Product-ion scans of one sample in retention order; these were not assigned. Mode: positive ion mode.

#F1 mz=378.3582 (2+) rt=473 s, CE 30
(58.0661,94), (140.1441,100), (141.1472,8), (365.3149,7), (378.3564,22), (504.4534,31), (505.4555,7), (616.5831,34), (617.5698,14), (642.5845,8)

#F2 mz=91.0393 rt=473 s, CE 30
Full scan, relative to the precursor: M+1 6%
(58.0345,9), (59.0310,28), (70.0662,11), (72.0818,100), (73.0461,14), (77.0410,20)

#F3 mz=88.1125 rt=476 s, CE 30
(56.0502,3), (68.0504,2), (69.0709,4), (70.0657,100), (71.0692,3), (72.0452,3), (72.9988,10)

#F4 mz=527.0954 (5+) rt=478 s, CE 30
(298.5512,16), (329.5468,18), (621.3555,37), (657.3204,100), (696.4013,21), (731.4134,18), (731.9014,20), (795.4641,27)

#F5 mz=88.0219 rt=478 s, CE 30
(56.0502,5), (60.0818,3), (68.0504,3), (69.0707,9), (70.0657,100), (72.9987,9)

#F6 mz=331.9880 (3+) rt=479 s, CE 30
(140.1441,100), (141.1473,8), (371.8510,10), (372.3489,5), (427.9155,12), (428.4117,8), (603.5489,18), (604.5621,7), (715.6729,19), (716.6894,9)

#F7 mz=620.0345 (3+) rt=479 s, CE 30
(171.1135,44), (199.1069,42), (330.2049,47), (742.9520,64), (750.9484,100), (751.4543,89), (751.9638,40), (755.9517,79), (756.4438,49), (764.9598,52)

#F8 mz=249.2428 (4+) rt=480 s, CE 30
(140.1441,100), (141.1472,8), (302.2798,13), (302.7835,7), (358.3433,19), (358.8449,10), (464.4184,24), (465.4245,6), (576.5476,15), (603.5629,6)

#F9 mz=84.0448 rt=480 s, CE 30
(55.0552,7), (56.0503,22), (56.9656,1), (58.9797,1), (69.9080,1), (71.9525,1), (84.0447,100)

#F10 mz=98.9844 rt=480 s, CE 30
(55.0552,1), (58.0660,1), (70.0657,1), (71.0499,2), (81.0707,1), (83.0862,1), (98.9845,100)

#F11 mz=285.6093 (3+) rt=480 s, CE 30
(140.1441,100), (141.1472,9), (251.1288,4), (302.2804,10), (358.3430,5), (464.4182,31), (465.4261,7), (576.5461,11), (603.5496,16), (604.5623,6)

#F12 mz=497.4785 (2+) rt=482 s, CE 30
(140.1440,100), (141.1476,5), (441.4159,10), (497.4771,11), (603.5489,7), (715.6746,9), (742.6921,23), (743.6930,10), (854.8175,31), (855.8148,14)

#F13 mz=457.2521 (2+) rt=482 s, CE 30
(70.0657,59), (72.0818,19), (86.0970,100), (102.0553,14), (148.0599,27), (171.1133,14), (185.1644,61), (213.1578,37), (242.1518,20), (328.1555,15)

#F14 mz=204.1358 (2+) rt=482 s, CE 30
(84.0812,38), (86.0970,18), (103.0549,7), (120.0812,100), (121.0846,7), (128.9508,8), (129.1023,32), (147.1126,10), (243.1699,11), (260.1959,18)

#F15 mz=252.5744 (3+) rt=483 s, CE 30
(57.0709,20), (58.0659,100), (71.0863,17), (85.1018,12), (98.9844,14), (140.1438,45), (197.1172,14), (308.7935,13), (365.3145,19), (477.4417,12)

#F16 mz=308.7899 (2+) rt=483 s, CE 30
(57.0709,70), (58.0660,90), (140.1440,100), (141.1471,9), (236.8790,10), (365.3143,51), (366.3165,7), (477.4451,15), (504.4520,40), (505.4514,10)

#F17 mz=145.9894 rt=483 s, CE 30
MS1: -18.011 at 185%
(67.9967,20), (70.0902,100), (102.0817,23)

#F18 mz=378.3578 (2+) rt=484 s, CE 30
(58.0659,84), (71.3057,10), (140.1439,100), (365.3145,7), (378.3613,22), (504.4534,27), (505.4520,6), (616.5800,32), (617.5829,15), (642.5983,7)

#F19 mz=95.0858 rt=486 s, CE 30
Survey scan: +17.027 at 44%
(67.0552,88), (72.9704,14), (95.0863,100)

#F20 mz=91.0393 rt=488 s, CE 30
(59.0309,36), (70.0662,7), (72.0818,100), (73.0461,19), (77.0416,12)

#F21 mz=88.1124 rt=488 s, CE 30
(56.0503,5), (69.0707,3), (70.0657,100), (72.0817,3), (72.9988,9)

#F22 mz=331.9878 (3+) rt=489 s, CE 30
(140.1441,100), (141.1472,9), (371.8507,12), (427.9157,12), (428.4116,8), (464.4174,5), (603.5486,18), (604.5620,7), (715.6722,20), (716.6889,9)

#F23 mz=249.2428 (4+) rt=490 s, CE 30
(140.1438,100), (141.1472,9), (302.2795,15), (358.3425,19), (358.8452,12), (464.4185,25), (465.4252,7), (490.4375,6), (576.5456,15), (603.5627,8)

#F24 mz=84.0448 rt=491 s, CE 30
(55.0552,10), (56.0503,23), (56.9656,1), (62.0489,1), (71.9525,1), (84.0447,100)

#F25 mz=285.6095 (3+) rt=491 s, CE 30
(140.1441,100), (141.1472,8), (165.0909,6), (269.1374,5), (302.2791,7), (464.4186,30), (465.4169,7), (576.5461,9), (603.5494,13), (604.5607,6)

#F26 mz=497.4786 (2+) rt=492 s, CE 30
(140.1441,100), (141.1472,7), (441.4183,11), (497.4776,8), (603.5504,8), (715.6776,8), (742.6937,23), (743.6913,8), (854.8175,33), (855.8158,15)

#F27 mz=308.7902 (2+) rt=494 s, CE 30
(57.0709,6), (58.0660,100), (70.0897,8), (140.1440,57), (226.1767,8), (308.7927,12), (365.3146,41), (366.3165,8), (477.4343,25), (478.4439,7)

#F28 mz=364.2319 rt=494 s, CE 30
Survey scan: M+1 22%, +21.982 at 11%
(56.9211,25), (58.0660,100), (59.9636,31), (75.9076,27), (97.0654,65), (113.0603,33), (136.8593,29), (140.1441,57), (152.0573,75), (169.0850,54)

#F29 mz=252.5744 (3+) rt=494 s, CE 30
(57.0709,57), (58.0660,100), (71.0863,51), (85.1017,28), (98.9845,32), (140.1438,43), (197.1170,29), (308.7933,10), (365.3128,24), (477.4431,11)

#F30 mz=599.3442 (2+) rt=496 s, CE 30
(84.0811,35), (86.0970,22), (129.1022,100), (209.0917,31), (226.1185,18), (239.1493,24), (240.1345,24), (260.1956,22), (339.2012,22), (370.2444,12)

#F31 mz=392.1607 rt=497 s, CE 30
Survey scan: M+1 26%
(71.0863,3), (149.0231,18), (150.0273,2), (263.0449,6), (349.1808,2), (374.1534,92), (375.1579,13), (392.1585,100)

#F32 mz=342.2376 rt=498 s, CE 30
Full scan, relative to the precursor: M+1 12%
(58.0659,10), (70.0662,34), (86.0970,9), (97.0654,2), (140.1441,6), (183.1497,10), (187.0159,2), (211.1455,5), (229.1541,100), (230.1579,4)

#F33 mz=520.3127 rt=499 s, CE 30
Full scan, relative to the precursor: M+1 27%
(88.0763,4), (89.0605,9), (103.0570,4), (114.0597,16), (115.0565,100), (133.0662,11), (158.0852,5), (159.0831,49), (167.1725,4), (203.1089,18)

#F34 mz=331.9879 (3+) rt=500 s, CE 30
(140.1441,100), (141.1470,9), (371.8513,11), (372.3483,5), (427.9156,12), (428.4117,7), (603.5491,20), (604.5622,7), (715.6735,21), (716.6897,9)

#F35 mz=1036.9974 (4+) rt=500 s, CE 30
(288.1179,14), (316.1151,100), (317.1151,13), (387.1533,86), (388.1529,12), (486.2197,15), (1148.5605,7), (1177.6010,8), (1209.9495,9), (1210.5884,9)

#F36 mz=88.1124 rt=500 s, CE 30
(56.0504,6), (69.0707,3), (70.0657,100), (71.0692,3), (72.0452,4), (72.9989,13)

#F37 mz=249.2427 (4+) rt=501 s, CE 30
(140.1441,100), (141.1470,9), (302.2805,15), (302.7844,7), (358.3433,21), (358.8462,8), (464.4182,29), (490.4379,6), (576.5467,18), (603.5480,7)

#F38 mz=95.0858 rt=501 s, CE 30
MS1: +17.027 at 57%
(53.0394,18), (55.0552,17), (67.0553,97), (68.0504,12), (95.0861,100)

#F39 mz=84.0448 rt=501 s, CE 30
(53.8933,1), (55.0553,8), (56.0503,20), (56.9656,1), (71.9525,1), (84.0447,100)

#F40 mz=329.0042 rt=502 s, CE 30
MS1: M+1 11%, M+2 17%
(61.0112,5), (71.0863,4), (75.0265,15), (85.1018,3), (91.0577,4), (93.0378,7), (97.1017,3), (98.9845,100), (174.9931,8), (176.9882,3)

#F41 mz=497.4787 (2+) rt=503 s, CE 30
(140.1439,100), (141.1471,8), (441.4167,9), (497.4755,9), (603.5491,10), (715.6896,6), (742.6898,25), (743.6863,9), (854.8171,33), (855.8152,14)

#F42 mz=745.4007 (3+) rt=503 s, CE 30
(183.1498,54), (200.1042,100), (201.0880,96), (211.1429,48), (667.3194,40), (753.9075,42), (778.3786,66), (803.4404,46), (847.4070,39), (865.4310,49)

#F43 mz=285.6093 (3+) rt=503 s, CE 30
(71.2668,5), (140.1440,100), (141.1471,6), (302.2801,13), (358.3430,6), (464.4171,26), (465.4250,9), (576.5506,13), (603.5599,10), (604.5607,5)

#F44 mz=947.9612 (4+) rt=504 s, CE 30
(288.1180,21), (301.1531,14), (316.1158,100), (317.1158,15), (387.1534,65), (388.1500,12), (943.4232,11), (1014.4550,13), (1272.5437,13), (1371.6346,13)

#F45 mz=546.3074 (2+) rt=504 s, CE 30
(86.0970,100), (129.1021,20), (136.0760,15), (157.1334,61), (185.1284,33), (204.1346,14), (278.1168,8), (315.1319,16), (478.1959,11), (794.4014,13)

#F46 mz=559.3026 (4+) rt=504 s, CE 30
(183.1497,79), (200.1039,100), (201.0874,85), (381.2474,44), (433.3482,80), (524.2849,49), (538.2788,52), (778.3810,55), (779.3912,50), (1974.1917,52)

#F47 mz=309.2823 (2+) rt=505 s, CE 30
(58.0660,100), (140.1439,70), (236.8786,11), (253.2214,10), (254.8882,11), (264.8756,15), (309.2815,15), (365.3151,16), (366.2925,18), (478.4235,33)

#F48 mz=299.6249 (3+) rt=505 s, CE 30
(89.0605,7), (133.0851,6), (140.1440,100), (141.1471,9), (237.1486,8), (265.1455,7), (323.3048,9), (506.4675,32), (507.4737,9), (618.5886,12)

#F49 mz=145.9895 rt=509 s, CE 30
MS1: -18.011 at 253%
(53.2979,12), (62.9662,18), (65.7335,15), (69.8044,100), (75.5351,12), (88.8719,14), (97.7355,29), (118.9683,34)

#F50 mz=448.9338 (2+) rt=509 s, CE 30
(140.1439,100), (141.1471,7), (392.8739,6), (506.4668,9), (507.4629,4), (618.5886,4), (645.6075,21), (646.6029,8), (757.7347,22), (758.7208,10)

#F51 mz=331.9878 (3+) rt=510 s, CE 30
(140.1441,100), (141.1472,9), (371.8509,12), (427.9079,11), (428.4120,7), (603.5489,19), (604.5631,7), (715.6732,21), (716.6895,9), (741.6935,5)

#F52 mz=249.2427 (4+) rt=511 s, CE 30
(140.1440,100), (141.1471,8), (302.2795,14), (358.3432,19), (358.8462,9), (464.4181,24), (465.4163,7), (576.5464,16), (577.5490,5), (603.5503,7)

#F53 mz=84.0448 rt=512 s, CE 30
(55.0552,9), (56.0503,20), (56.9656,1), (70.0907,2), (71.9525,1), (81.0714,1), (84.0447,100)

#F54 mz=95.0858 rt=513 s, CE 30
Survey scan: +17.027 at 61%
(53.0394,11), (55.0552,12), (67.0553,69), (68.0499,10), (95.0863,100)

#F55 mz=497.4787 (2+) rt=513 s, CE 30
(140.1440,100), (141.1471,6), (441.4170,8), (497.4770,7), (603.5457,9), (715.6722,8), (742.6891,22), (743.6885,8), (854.8151,35), (855.8126,14)

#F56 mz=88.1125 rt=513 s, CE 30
(56.0502,4), (60.0814,2), (69.0708,4), (70.0657,100), (71.0692,3), (72.0817,3), (72.9987,9)

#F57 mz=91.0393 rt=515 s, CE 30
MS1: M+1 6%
(58.0345,7), (59.0309,57), (65.0395,7), (70.0662,6), (72.0817,100), (73.0461,19), (77.0410,14), (82.8948,5)

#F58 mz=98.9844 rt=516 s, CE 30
(55.0552,1), (59.9663,1), (70.0657,1), (71.0499,2), (79.0550,1), (80.9746,1), (83.0862,1), (98.9846,100)

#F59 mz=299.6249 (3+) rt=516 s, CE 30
(140.1441,100), (141.1470,8), (179.1056,6), (323.3055,11), (367.3300,5), (379.3686,4), (506.4689,33), (507.4644,9), (618.5916,11), (645.5960,5)

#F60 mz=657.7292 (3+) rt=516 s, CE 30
(199.1067,46), (330.2001,52), (713.4486,43), (799.4729,42), (807.4890,100), (807.9950,89), (808.4911,52), (812.5039,46), (812.9828,59), (821.4887,40)

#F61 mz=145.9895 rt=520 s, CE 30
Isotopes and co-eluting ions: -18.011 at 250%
(70.1141,100), (74.2237,33), (83.7539,28), (97.7282,61), (101.5749,32), (114.5514,28), (120.1200,29)

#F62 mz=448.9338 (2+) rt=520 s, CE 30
(140.1439,100), (141.1471,6), (183.1027,5), (506.4673,11), (618.5885,6), (645.6073,25), (646.6029,7), (757.7357,23), (758.7275,10), (783.7433,4)

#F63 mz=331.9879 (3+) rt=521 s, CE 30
(140.1441,100), (141.1469,9), (371.8508,10), (372.3478,5), (427.9074,13), (428.4124,7), (603.5497,17), (604.5619,7), (715.6731,20), (716.6910,9)

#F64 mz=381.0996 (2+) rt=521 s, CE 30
(114.0380,15), (130.0495,10), (160.0430,100), (176.0716,10), (177.0327,15), (217.0633,13), (220.0416,6), (231.0447,18), (235.0217,8), (298.0531,23)

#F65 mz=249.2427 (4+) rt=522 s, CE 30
(140.1441,100), (141.1469,11), (302.2804,14), (302.7826,7), (358.3433,19), (358.8460,7), (464.4187,27), (490.4390,7), (576.5484,16), (603.5610,7)

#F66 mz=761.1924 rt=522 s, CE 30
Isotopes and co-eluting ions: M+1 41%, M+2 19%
(130.0495,25), (176.0712,18), (177.0328,34), (217.0635,16), (231.0444,45), (235.0221,21), (295.0741,16), (297.0883,12), (298.0528,100), (527.1336,13)

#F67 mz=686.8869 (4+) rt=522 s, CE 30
(655.1226,60), (686.8957,86), (770.4099,72), (771.4046,51), (795.4641,97), (795.9537,100), (796.4438,46), (931.5326,56), (932.0452,62), (940.5228,48)

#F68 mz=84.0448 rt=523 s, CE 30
(55.0552,10), (56.0503,21), (56.9656,1), (71.9525,1), (84.0447,100)

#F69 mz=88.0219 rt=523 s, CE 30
(56.0503,4), (68.0504,2), (69.0708,9), (70.0657,100), (72.9987,9)

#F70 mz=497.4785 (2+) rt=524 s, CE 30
(140.1440,100), (141.1471,6), (441.4179,8), (497.4751,12), (603.5486,9), (715.6705,8), (742.6943,24), (743.6941,8), (854.8159,36), (855.8109,14)

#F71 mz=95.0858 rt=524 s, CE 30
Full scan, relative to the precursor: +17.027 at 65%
(51.0154,9), (55.0552,12), (67.0551,82), (95.0863,100)

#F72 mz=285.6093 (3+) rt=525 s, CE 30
(71.6064,10), (95.0863,6), (140.1441,100), (141.1471,6), (302.2798,9), (358.3430,6), (464.4174,21), (576.5449,10), (603.5469,9), (604.5466,6)

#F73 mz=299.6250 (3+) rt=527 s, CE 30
(140.1441,100), (141.1472,9), (323.3051,9), (323.8071,4), (367.3293,4), (379.3693,5), (506.4679,32), (507.4643,9), (618.5916,12), (645.6105,7)

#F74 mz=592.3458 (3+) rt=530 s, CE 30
(129.1024,37), (136.0610,54), (511.9594,38), (548.9775,41), (549.3070,33), (554.6551,100), (555.3270,42), (587.0051,32), (587.3425,30), (736.4106,33)

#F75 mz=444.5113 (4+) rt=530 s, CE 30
(129.1025,35), (152.0554,33), (301.2903,48), (357.3541,100), (511.9589,69), (512.2892,55), (549.3193,25), (554.6574,54), (554.9921,38), (555.3270,40)

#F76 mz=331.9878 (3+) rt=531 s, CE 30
(140.1441,100), (141.1471,9), (371.8510,12), (427.9076,13), (428.4124,6), (603.5495,20), (604.5623,7), (715.6745,19), (716.6914,9), (742.6932,5)

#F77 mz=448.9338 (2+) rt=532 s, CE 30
(140.1439,100), (141.1471,5), (169.0850,5), (392.8739,4), (506.4668,7), (618.5886,5), (645.6093,21), (646.6029,9), (757.7152,18), (758.7208,6)

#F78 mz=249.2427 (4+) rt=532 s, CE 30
(105.0339,22), (140.1441,100), (217.9887,16), (225.9923,11), (235.9991,12), (302.2792,15), (358.3427,20), (358.8454,10), (464.4189,26), (576.5486,16)

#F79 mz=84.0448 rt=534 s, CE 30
(55.0552,15), (56.0503,18), (56.9656,1), (68.0249,1), (71.9525,1), (84.0447,100)

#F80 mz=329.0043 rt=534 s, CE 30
(57.0709,5), (58.0660,4), (70.0924,6), (71.0863,5), (75.0271,13), (91.0577,5), (93.0376,9), (98.9845,100), (105.0338,4), (174.9928,7)

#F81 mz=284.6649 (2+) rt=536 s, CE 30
(58.0660,29), (69.6895,21), (72.0818,23), (120.0812,100), (121.0847,8), (140.1439,20), (166.0867,16), (287.1505,29), (304.1782,21), (421.2529,25)

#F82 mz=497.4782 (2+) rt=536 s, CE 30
(140.1439,100), (141.1471,4), (441.4165,10), (497.4763,9), (603.5599,9), (715.6692,7), (742.6905,22), (743.6855,6), (854.8127,30), (855.8108,15)

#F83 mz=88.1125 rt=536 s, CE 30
(56.0502,4), (60.0818,2), (69.0707,3), (70.0662,100), (72.0452,3), (72.9988,12)

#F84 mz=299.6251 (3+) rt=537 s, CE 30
(140.1440,100), (141.1473,10), (179.1061,9), (323.3049,9), (367.3293,5), (506.4684,30), (507.4629,8), (618.5911,13), (619.5966,4), (645.6060,5)

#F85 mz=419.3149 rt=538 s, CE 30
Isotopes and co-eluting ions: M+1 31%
(57.0710,41), (71.0864,100), (85.1019,51), (149.0233,80), (150.0270,4), (167.0331,3)

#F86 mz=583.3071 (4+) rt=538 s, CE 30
(228.1346,29), (299.1736,15), (562.3181,12), (583.2997,16), (716.4106,100), (717.4155,32), (815.4741,18), (886.5026,32), (995.5118,13), (1014.6101,12)

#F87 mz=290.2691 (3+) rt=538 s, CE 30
(140.1439,100), (141.1468,9), (169.0867,7), (195.1015,7), (309.2725,6), (365.3343,6), (478.3942,14), (479.3878,8), (590.5294,14), (591.5128,10)

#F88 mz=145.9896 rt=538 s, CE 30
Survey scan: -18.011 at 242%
(62.8058,94), (72.8635,96), (74.4565,100), (90.7994,87), (137.0493,88)

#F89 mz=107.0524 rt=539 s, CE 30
(53.0394,32), (75.0265,34), (75.9076,31), (79.0550,63), (91.0552,57), (93.0376,52), (107.0502,100)

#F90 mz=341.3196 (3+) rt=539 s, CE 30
(140.1436,100), (141.1471,7), (385.8490,17), (386.3461,6), (441.9103,9), (631.5430,21), (632.5540,9), (743.6705,16), (744.6729,9), (770.6768,11)

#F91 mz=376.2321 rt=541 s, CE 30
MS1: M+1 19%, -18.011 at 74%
(58.0660,67), (88.0763,71), (99.0444,60), (109.0658,50), (115.0086,50), (116.0711,84), (123.0804,44), (140.1441,79), (153.0904,60), (169.0871,100)

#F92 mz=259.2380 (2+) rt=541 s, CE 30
(58.0661,100), (123.1166,11), (140.1441,14), (166.6327,23), (222.6943,48), (223.1966,11), (259.2389,48), (378.3350,53), (379.3344,12), (404.3540,17)

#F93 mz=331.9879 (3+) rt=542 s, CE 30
(140.1441,100), (141.1472,8), (371.8506,11), (427.9160,13), (428.4113,7), (603.5486,20), (604.5636,7), (715.6730,20), (716.6917,8), (742.6917,5)

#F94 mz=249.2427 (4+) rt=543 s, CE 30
(70.1007,9), (140.1440,100), (141.1470,11), (161.0963,10), (204.1366,9), (302.2801,12), (358.3420,19), (358.8460,10), (464.4180,28), (576.5477,15)

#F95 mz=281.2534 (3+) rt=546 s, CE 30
(140.1440,100), (141.1471,9), (236.8786,13), (253.8786,13), (254.8882,9), (351.8051,15), (433.3398,8), (451.3533,12), (563.4725,24), (564.4744,8)

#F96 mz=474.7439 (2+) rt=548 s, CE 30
(70.0662,36), (70.7967,37), (86.0970,63), (132.0816,65), (159.0924,90), (170.0607,100), (227.1017,50), (243.1341,37), (356.1464,32), (487.2384,50)

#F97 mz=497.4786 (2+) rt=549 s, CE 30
(140.1441,100), (141.1471,7), (441.4163,7), (497.4751,5), (603.5469,7), (715.6874,9), (742.6945,26), (743.6934,11), (854.8173,33), (855.8188,17)

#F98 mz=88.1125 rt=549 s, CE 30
(56.0503,4), (60.0818,2), (68.0504,2), (69.0707,4), (70.0657,100), (72.0452,3), (72.9988,9)

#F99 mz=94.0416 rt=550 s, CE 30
(53.0394,69), (57.0840,21), (61.0293,30), (67.0552,61), (79.0552,100), (91.0544,41)

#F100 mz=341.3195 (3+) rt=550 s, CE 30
(140.1441,100), (141.1468,9), (385.8503,19), (386.3461,6), (441.9117,10), (631.5466,29), (632.5549,12), (743.6729,23), (744.6764,9), (770.6765,11)

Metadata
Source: Homo sapiens
Instrument: Agilent 6545 QTOF
Sample: genotype: KDM2B knockdown (shKDM2B); extract: 80% methanol; material: breast cancer cells; strain: MDA-MB-231; chromatography: Reversed phase; Agilent InfityLab Poroshell 120 SB-C18 (100 x 2.1mm, 2.7um)
Data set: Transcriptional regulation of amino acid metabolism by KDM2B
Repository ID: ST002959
